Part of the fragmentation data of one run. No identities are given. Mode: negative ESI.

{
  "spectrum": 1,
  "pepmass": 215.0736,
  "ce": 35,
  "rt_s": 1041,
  "peak_list": [[64.969,1],[65.957,11],[66.965,23],[74.993,2],[92.049,3],[93.053,4],[132.983,2],[136.939,1],[138.038,3],[139.042,2],[142.997,3],[144.000,5],[144.008,5],[147.100,10],[148.961,15],[149.116,14],[158.007,2],[159.011,3],[171.019,1],[174.940,3],[188.954,2],[192.951,3],[192.972,1],[215.074,100]]
}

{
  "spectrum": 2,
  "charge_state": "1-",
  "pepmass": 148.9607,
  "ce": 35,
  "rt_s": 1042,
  "peak_list": [[74.993,57],[106.040,5],[148.961,100]]
}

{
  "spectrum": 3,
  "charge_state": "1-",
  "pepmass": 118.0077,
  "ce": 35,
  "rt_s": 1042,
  "peak_list": [[50.002,5],[64.018,25],[65.013,17],[77.013,13],[91.029,16],[94.992,100],[95.951,9],[100.925,8]]
}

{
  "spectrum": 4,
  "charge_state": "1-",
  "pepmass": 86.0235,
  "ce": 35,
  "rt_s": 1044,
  "peak_list": [[54.088,5],[59.013,5],[59.712,5],[66.071,5],[76.140,6],[81.246,5],[86.024,100]]
}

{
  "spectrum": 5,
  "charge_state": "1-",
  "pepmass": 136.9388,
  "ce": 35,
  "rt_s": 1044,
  "peak_list": [[67.029,1],[93.033,1],[109.040,1],[110.035,1],[136.939,100]]
}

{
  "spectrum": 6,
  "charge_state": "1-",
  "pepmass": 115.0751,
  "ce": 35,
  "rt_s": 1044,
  "peak_list": [[59.013,4],[71.013,7],[71.049,14],[73.040,18],[74.993,36],[76.100,4],[97.930,5],[100.101,3],[112.840,4],[115.075,100]]
}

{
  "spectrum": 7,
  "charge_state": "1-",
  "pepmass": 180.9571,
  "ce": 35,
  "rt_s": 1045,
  "peak_list": [[74.993,100],[140.965,44],[158.975,13]]
}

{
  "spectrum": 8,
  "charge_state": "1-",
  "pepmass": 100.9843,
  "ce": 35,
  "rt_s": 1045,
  "peak_list": [[56.995,41],[57.033,17],[58.029,48],[60.992,19],[74.993,100],[82.099,13]]
}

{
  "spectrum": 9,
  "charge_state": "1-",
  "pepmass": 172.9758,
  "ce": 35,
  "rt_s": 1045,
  "peak_list": [[65.013,6],[74.993,45],[90.970,10],[119.024,4],[132.056,10],[132.983,92],[146.035,9],[154.959,100],[172.976,83]]
}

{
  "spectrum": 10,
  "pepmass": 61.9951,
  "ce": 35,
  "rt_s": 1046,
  "peak_list": [[60.992,1],[61.987,100],[61.995,35]]
}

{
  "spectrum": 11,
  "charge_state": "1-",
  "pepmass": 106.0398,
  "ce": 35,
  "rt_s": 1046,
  "peak_list": [[64.018,11],[65.013,14],[79.029,1],[106.040,100]]
}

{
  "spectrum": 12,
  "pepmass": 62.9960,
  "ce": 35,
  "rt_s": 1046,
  "peak_list": [[60.992,1],[62.996,100]]
}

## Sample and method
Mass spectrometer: Q Exactive
Material: marine particulate matter on filter
Time: 6 hours
Treatment: 13C7,15N-labelled homarine
Setting: Puget Sound seawater, 8 m depth, summer
Method: HILIC negative mode DDA
Dose: 90 nM
Latitude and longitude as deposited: 48.15 N, 123.01 W
Project: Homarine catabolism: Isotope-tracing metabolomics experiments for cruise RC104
